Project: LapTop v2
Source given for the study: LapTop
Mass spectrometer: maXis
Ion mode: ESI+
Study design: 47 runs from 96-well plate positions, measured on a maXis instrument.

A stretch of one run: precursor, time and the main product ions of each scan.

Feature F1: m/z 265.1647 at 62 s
m/z (Th)	124.0456	134.9920	137.0240	137.0631	140.9597	146.0621	149.0938	198.9644	204.8785	207.1332	213.1143	226.0577	249.1494	249.1608
RelativeIntensity	970	691	735	808	691	691	676	882	794	764	823	735	999	852

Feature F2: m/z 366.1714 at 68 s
m/z (Th)	150.1324	183.0986	187.2057	193.1564	197.0058	210.0771	231.1115	233.0867	244.1131	257.0113	284.0483	290.9094	299.1269	329.1215
RelativeIntensity	285	999	290	246	290	231	226	448	221	246	226	261	226	266

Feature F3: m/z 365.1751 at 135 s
m/z (Th)	159.0018	167.0646	195.0984	201.0510	215.0985	239.0562	244.2621	258.0035	271.0067	280.1904	281.1198	347.1838	363.0851	363.2421
RelativeIntensity	799	999	613	670	613	656	799	656	642	628	613	628	756	756

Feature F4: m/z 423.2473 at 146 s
m/z (Th)	137.0652	139.0390	139.0677	195.0706	207.1050	209.0779	223.0936	225.1077	226.1086	239.0564	245.0396	265.1470	313.9500	349.1241
RelativeIntensity	101	121	115	101	101	113	999	413	226	101	103	103	105	105

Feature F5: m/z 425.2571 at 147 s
m/z (Th)	137.0211	205.2172	207.0988	219.0008	222.9678	223.0961	224.0999	225.1092	225.1456	226.1134	227.1162	257.0399	269.0886	408.1981
RelativeIntensity	99	97	90	94	99	999	152	816	103	125	95	92	103	103

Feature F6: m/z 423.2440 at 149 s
m/z (Th)	124.0425	139.0420	147.0458	158.9768	162.0858	211.0899	222.7922	223.0956	224.1001	225.1073	252.0906	267.1221	268.0817	277.1465
RelativeIntensity	77	152	108	97	85	77	77	999	133	456	82	96	79	79

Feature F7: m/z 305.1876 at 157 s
m/z (Th)	94.0407	95.0423	122.0354	137.0593	152.0612	153.0704	154.0727	169.0614	170.0730	181.0615	186.0700	198.0700	242.0937	259.1130
RelativeIntensity	189	120	612	999	341	141	111	243	144	195	110	130	157	129

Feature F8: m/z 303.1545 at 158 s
m/z (Th)	94.0412	95.0433	122.0360	123.0387	137.0598	138.0638	152.0623	153.0701	169.0626	170.0710	181.0639	183.0941	197.0606	241.0774
RelativeIntensity	189	55	624	108	999	108	106	82	45	137	257	57	65	57

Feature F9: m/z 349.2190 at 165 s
m/z (Th)	89.8614	110.0359	125.0594	127.0384	139.0397	144.0719	147.0416	153.0544	154.0630	155.0318	169.0349	170.0585	185.0816	186.0855
RelativeIntensity	85	409	629	129	349	87	89	999	447	110	87	265	920	101

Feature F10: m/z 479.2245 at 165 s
m/z (Th)	125.0613	153.0538	166.0645	167.0691	178.0646	179.0323	181.0874	182.0556	185.0800	194.0579	197.0799	209.0808	227.0913	251.1259
RelativeIntensity	280	220	326	401	469	294	226	436	390	646	371	455	310	999

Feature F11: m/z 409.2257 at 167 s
m/z (Th)	119.0820	124.0411	186.0836	204.0907	209.0793	226.1084	227.0064	233.1231	235.0425	241.1314	241.1828	251.1297	265.1413	407.2299
RelativeIntensity	609	965	643	609	999	586	609	804	586	689	758	609	735	816

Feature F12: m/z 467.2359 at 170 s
m/z (Th)	151.9577	181.0498	210.0738	213.1284	251.1291	263.1198	267.1186	279.1336	281.1408	282.1354	283.1169	283.1482	309.0504	309.0749
RelativeIntensity	273	444	278	278	999	283	510	378	444	318	459	505	273	399

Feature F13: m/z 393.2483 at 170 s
m/z (Th)	149.0284	151.0396	152.0583	162.0400	199.0354	208.9599	209.0733	216.0297	221.0801	222.0687	239.0286	253.0161	289.0566	355.0938
RelativeIntensity	752	546	999	607	536	556	824	577	587	556	536	515	546	607

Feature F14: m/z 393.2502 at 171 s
m/z (Th)	108.0591	133.0667	151.0400	175.0754	178.0771	179.0692	181.0444	182.0878	183.0820	211.0878	220.1233	223.0999	253.0510	323.4030
RelativeIntensity	558	999	872	674	709	651	883	593	755	569	593	569	593	604

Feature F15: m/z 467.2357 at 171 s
m/z (Th)	123.0508	165.0843	187.1538	207.0729	215.1043	239.1226	251.1232	265.1411	279.1176	281.1349	283.1522	315.1139	433.1518	449.1877
RelativeIntensity	337	406	287	292	328	315	337	333	365	470	999	278	287	274

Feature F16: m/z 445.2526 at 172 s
m/z (Th)	119.0847	123.0826	133.1001	156.0890	158.0712	163.0759	171.0780	172.0880	175.0773	189.0891	193.0854	217.1262	247.1358	265.1443
RelativeIntensity	554	233	386	233	329	254	383	251	531	326	347	280	528	999

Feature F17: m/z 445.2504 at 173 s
m/z (Th)	145.1013	147.0786	158.0728	159.0789	159.1124	175.0756	193.0864	199.1114	201.1278	211.1089	229.1247	247.1335	265.1424	266.1484
RelativeIntensity	284	463	305	377	447	324	493	279	273	375	349	364	999	330

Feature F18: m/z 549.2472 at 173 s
m/z (Th)	189.0493	190.0540	205.0461	265.1380	267.1511	279.1235	281.1313	283.1552	293.1066	293.1443	323.1473	352.1121	353.1172	387.1420
RelativeIntensity	762	414	419	419	447	750	486	557	403	408	568	883	474	999

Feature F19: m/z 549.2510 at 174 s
m/z (Th)	163.0413	181.0520	185.0647	189.0514	192.0602	267.1546	281.1350	291.1209	305.1299	323.1528	337.1304	352.1184	365.1412	387.1433
RelativeIntensity	417	309	306	647	302	277	284	352	356	306	266	291	273	999

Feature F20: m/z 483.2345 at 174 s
m/z (Th)	137.0582	159.0441	176.0843	179.0414	205.0829	253.1029	255.1239	265.0948	265.1448	281.1352	283.1503	284.1504	289.1747	481.2574
RelativeIntensity	509	239	153	153	161	198	164	214	220	300	999	237	173	643

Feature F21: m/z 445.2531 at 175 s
m/z (Th)	111.0426	131.0855	147.0809	159.0803	168.0913	173.0958	175.0750	187.1127	193.0874	199.1111	211.1076	247.1303	265.1418	266.1474
RelativeIntensity	194	285	288	247	201	179	339	240	200	275	186	290	999	285

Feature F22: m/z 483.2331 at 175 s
m/z (Th)	122.0339	137.0613	146.0427	153.0574	189.0533	224.0818	253.1386	267.1154	283.1515	298.1747	309.1206	335.0896	350.1281	481.2540
RelativeIntensity	467	816	496	467	402	680	532	461	591	449	414	585	390	999

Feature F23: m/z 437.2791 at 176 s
m/z (Th)	105.1294	123.0398	139.0349	144.1027	149.0281	151.0375	151.0802	188.0842	219.0713	251.1256	253.1406	255.1209	295.1554	350.3179
RelativeIntensity	646	846	999	728	670	963	916	717	646	681	858	928	846	646

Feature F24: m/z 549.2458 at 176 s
m/z (Th)	181.0482	185.0475	189.0535	225.0466	265.1414	281.1388	283.1541	297.1682	307.1100	323.1482	337.0953	352.1064	353.1143	387.1407
RelativeIntensity	361	361	999	317	508	477	312	370	468	446	419	308	464	825

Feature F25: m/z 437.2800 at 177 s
m/z (Th)	109.1035	137.0305	137.0639	159.0797	167.0741	178.0428	207.1189	211.0813	221.0627	221.1515	224.0411	249.1472	255.0862	283.0304
RelativeIntensity	440	402	604	648	633	425	440	462	417	402	402	999	425	402

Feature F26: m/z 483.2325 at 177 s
m/z (Th)	145.8555	184.0791	207.0674	222.0632	251.1284	254.1375	265.0794	266.1123	267.1615	283.1559	284.1531	297.1240	335.0918	481.2620
RelativeIntensity	203	230	199	203	240	220	436	220	295	714	261	559	216	999

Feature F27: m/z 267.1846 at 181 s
m/z (Th)	103.0515	115.0529	116.0601	128.0640	129.0685	144.0562	145.1042	146.0683	157.0653	159.0787	170.0716	171.0432	173.0920	187.0806
RelativeIntensity	171	999	324	178	287	311	214	186	204	223	159	159	184	208

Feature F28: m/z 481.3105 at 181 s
m/z (Th)	116.0570	122.0340	137.0599	199.0766	221.0574	222.0697	237.0994	265.0864	271.0998	282.0902	283.1508	285.1118	297.1131	315.1234
RelativeIntensity	239	239	999	393	445	268	280	262	224	413	443	390	408	306

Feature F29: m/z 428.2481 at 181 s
m/z (Th)	104.1066	124.9990	135.0821	150.0666	182.0960	184.0741	189.0877	203.0353	206.0960	231.0450	237.0970	264.0628	425.1997	425.2294
RelativeIntensity	181	471	122	122	114	999	118	164	126	116	179	164	149	135

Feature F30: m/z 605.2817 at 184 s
m/z (Th)	105.0480	167.0706	265.1465	267.1612	305.1371	319.1162	321.1342	325.1553	337.2154	338.6777	351.1800	365.1809	366.1414	373.0554
RelativeIntensity	515	556	539	548	668	564	628	999	717	500	548	572	636	500

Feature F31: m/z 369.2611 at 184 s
m/z (Th)	106.9746	116.0677	129.1512	131.0906	137.1003	155.0672	158.9969	159.0796	161.0748	195.0402	351.1667	351.2132	367.1801	367.2105
RelativeIntensity	365	372	384	448	365	583	346	339	378	346	365	442	999	775

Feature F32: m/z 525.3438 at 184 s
m/z (Th)	131.0489	137.0519	151.0428	157.0618	181.0495	211.0748	219.1015	265.1434	267.1576	281.1366	283.1493	295.1567	297.1663	323.1387
RelativeIntensity	278	271	336	315	361	444	740	873	904	999	530	299	274	293

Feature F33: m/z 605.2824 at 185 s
m/z (Th)	249.1075	265.1424	307.1567	309.1809	323.1438	363.1357	365.1388	367.1668	368.1272	397.1357	439.2363	445.1937	591.1942	603.2043
RelativeIntensity	445	999	330	325	470	385	345	340	330	385	330	425	490	420

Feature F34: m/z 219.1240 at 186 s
m/z (Th)	103.0573	115.0555	117.0692	127.0521	128.0633	129.0665	130.0796	131.0474	157.0660	158.0730	173.0607	174.0688	186.0671	189.0912
RelativeIntensity	363	611	254	210	675	542	200	492	352	710	246	999	390	284

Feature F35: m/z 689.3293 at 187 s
m/z (Th)	183.0826	211.0753	212.0794	225.0902	226.0946	249.0892	253.0846	263.1066	264.1061	265.0853	273.0920	291.1029	309.1126	310.1123
RelativeIntensity	44	999	198	338	80	81	47	210	47	46	118	194	270	68

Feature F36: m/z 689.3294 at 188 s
m/z (Th)	211.0758	212.0790	223.0759	225.0911	226.0934	245.0968	249.0897	253.0867	263.1064	273.0901	291.1013	292.1069	309.1129	310.1164
RelativeIntensity	999	172	72	465	69	75	76	60	199	117	223	54	362	56

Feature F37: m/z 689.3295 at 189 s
m/z (Th)	181.0498	211.0761	212.0787	225.0913	226.0947	231.0809	245.0961	249.0920	253.0848	263.1061	267.1031	273.0908	291.1016	309.1125
RelativeIntensity	50	999	149	402	63	49	67	71	49	222	59	92	218	202

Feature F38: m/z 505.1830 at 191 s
m/z (Th)	123.0796	124.9952	135.0820	193.0788	199.1438	221.0823	245.1051	265.1396	267.1566	277.1140	279.1217	365.1167	366.0939	477.2496
RelativeIntensity	419	405	524	398	412	489	566	999	748	510	880	405	461	426

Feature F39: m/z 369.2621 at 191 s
m/z (Th)	136.0481	148.0500	149.0560	156.0940	162.0685	218.1279	219.1319	220.1293	236.1387	237.1400	239.0798	349.1958	351.2159	367.2083
RelativeIntensity	165	791	356	114	106	999	195	157	719	156	116	183	167	405

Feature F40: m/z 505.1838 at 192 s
m/z (Th)	121.0966	137.0957	162.0334	199.0776	242.1101	251.0181	263.1156	265.1056	265.1429	266.1393	267.1563	277.1362	281.1386	307.1520
RelativeIntensity	229	410	168	166	181	202	226	239	502	166	999	189	247	234

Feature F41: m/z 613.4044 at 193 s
m/z (Th)	181.0488	233.0836	265.1537	267.1549	268.1632	311.1518	317.1364	325.2008	351.1882	367.1666	367.2073	368.2185	369.2240	370.2295
RelativeIntensity	999	290	340	250	362	340	297	286	308	308	445	275	663	261

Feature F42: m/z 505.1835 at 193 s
m/z (Th)	121.1009	123.0817	167.0677	177.1647	181.0517	220.0299	255.0278	265.1020	265.1408	267.1567	279.0918	299.1368	307.1581	365.0803
RelativeIntensity	125	179	161	122	328	175	180	198	395	999	110	114	271	109

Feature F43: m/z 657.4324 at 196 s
m/z (Th)	138.1290	151.0385	181.0475	197.0252	199.0877	265.1354	267.1508	281.0885	294.1041	323.1437	352.2113	417.0887	499.2154	528.7162
RelativeIntensity	260	308	999	215	256	245	676	301	219	223	260	249	219	230

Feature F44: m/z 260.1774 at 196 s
m/z (Th)	94.0390	105.9938	106.0387	119.0357	145.0479	160.0616	161.0468	161.0670	172.0612	173.0674	174.0693	188.0564	189.0636	242.1450
RelativeIntensity	128	87	165	236	149	999	114	108	690	195	112	322	205	108

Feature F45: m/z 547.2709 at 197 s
m/z (Th)	106.0040	151.0392	152.0516	161.0579	167.0719	169.0865	181.0457	207.0685	222.0632	267.1539	268.1577	283.1309	305.1407	307.1516
RelativeIntensity	453	539	431	568	640	676	446	647	496	999	747	453	582	489

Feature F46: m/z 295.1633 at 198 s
m/z (Th)	165.0694	178.0770	179.0856	189.0711	190.0721	191.0854	207.0780	211.0716	218.0719	219.0834	235.0756	237.0914	247.0769	253.0881
RelativeIntensity	821	427	360	498	572	550	519	799	464	710	999	639	427	430

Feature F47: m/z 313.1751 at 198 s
m/z (Th)	141.0707	165.0698	178.0787	181.0648	189.0700	202.0773	203.0830	207.0792	211.0739	215.0849	219.0788	221.0940	236.0807	244.0873
RelativeIntensity	440	753	394	427	380	389	399	449	999	401	649	394	443	434

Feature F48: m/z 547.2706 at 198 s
m/z (Th)	132.0964	142.0286	167.0733	177.0886	185.1109	211.0810	245.1037	267.1527	269.1712	277.1230	295.1314	305.1310	307.1470	329.1283
RelativeIntensity	179	148	263	153	212	181	151	999	148	189	187	204	291	171

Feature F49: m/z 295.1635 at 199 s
m/z (Th)	154.0755	165.0707	178.0776	179.0854	181.0635	183.0803	189.0721	194.0760	202.0822	207.0787	211.0761	219.0779	235.0761	237.0905
RelativeIntensity	364	451	715	618	410	325	323	357	439	337	819	342	999	349

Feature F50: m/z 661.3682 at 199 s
m/z (Th)	211.0755	212.0778	225.0907	235.0732	237.0910	249.0912	253.0859	253.1189	254.0911	259.1104	277.1227	295.1333	296.1358	313.1399
RelativeIntensity	999	195	179	308	528	272	407	204	204	318	752	682	168	233

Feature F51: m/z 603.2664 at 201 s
m/z (Th)	109.0656	123.0475	137.0582	181.0517	197.0882	247.0963	265.1422	267.1577	309.1656	331.1180	339.1094	339.1828	341.1558	440.1417
RelativeIntensity	582	545	999	527	625	558	478	466	441	625	588	839	490	717

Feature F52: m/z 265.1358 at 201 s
m/z (Th)	102.0472	103.0550	115.0540	116.0610	128.0611	131.0477	132.0544	145.0654	156.0556	157.0277	173.0598	175.0419	190.0631	217.0878
RelativeIntensity	223	181	943	216	417	180	232	399	587	189	398	342	999	407

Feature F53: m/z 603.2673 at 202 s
m/z (Th)	137.0622	167.0645	181.0486	197.0790	209.0703	243.1013	307.1518	319.1167	319.1476	331.1175	339.1092	440.1450	441.1471	442.1590
RelativeIntensity	553	246	664	251	226	229	519	317	364	999	217	900	910	290

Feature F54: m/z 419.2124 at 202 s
m/z (Th)	115.0539	117.0700	144.0551	145.0652	156.0572	167.0704	173.0608	174.0653	187.0742	190.0626	205.0867	217.0857	315.0879	330.1101
RelativeIntensity	385	328	209	707	660	830	999	205	207	686	903	932	391	208

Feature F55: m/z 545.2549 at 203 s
m/z (Th)	158.9968	163.1112	167.0688	168.0820	218.1541	247.1266	265.1389	267.1659	285.1232	305.1347	307.1523	309.1678	311.1343	365.1336
RelativeIntensity	187	157	189	146	148	143	523	148	148	480	999	189	232	391

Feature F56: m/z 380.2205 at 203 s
m/z (Th)	93.9984	129.0697	148.0499	149.0589	150.0665	151.0723	177.0596	185.1129	189.1259	196.1358	248.1395	249.1418	250.1429	378.1880
RelativeIntensity	36	35	45	177	553	50	51	46	33	33	999	179	66	35

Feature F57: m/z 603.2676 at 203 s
m/z (Th)	137.0603	151.0409	177.0491	179.0699	180.0703	181.0495	197.0781	198.0873	217.0863	225.0871	305.1320	307.1501	331.1245	337.1605
RelativeIntensity	340	294	319	308	283	747	471	276	340	344	280	999	283	368

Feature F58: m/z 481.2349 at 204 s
m/z (Th)	107.0918	122.0342	137.0594	138.0660	161.0610	165.0626	194.0720	195.0769	206.0718	211.0743	251.0691	285.1125	479.2812	481.2390
RelativeIntensity	152	200	999	160	260	215	205	153	155	182	170	232	212	248

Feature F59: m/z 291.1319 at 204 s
m/z (Th)	115.0554	129.0669	170.0741	181.0662	190.0797	202.0800	215.0826	217.1011	218.0757	230.0708	243.0831	244.0877	245.0972	263.1078
RelativeIntensity	399	308	382	308	356	999	406	385	399	359	349	318	808	789

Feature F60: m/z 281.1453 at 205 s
m/z (Th)	115.0569	127.0551	128.0621	131.0490	152.0618	155.0597	165.0663	171.0796	181.0648	183.0800	191.0836	193.0634	199.0761	211.0758
RelativeIntensity	277	271	440	351	562	251	402	245	999	265	248	243	831	328
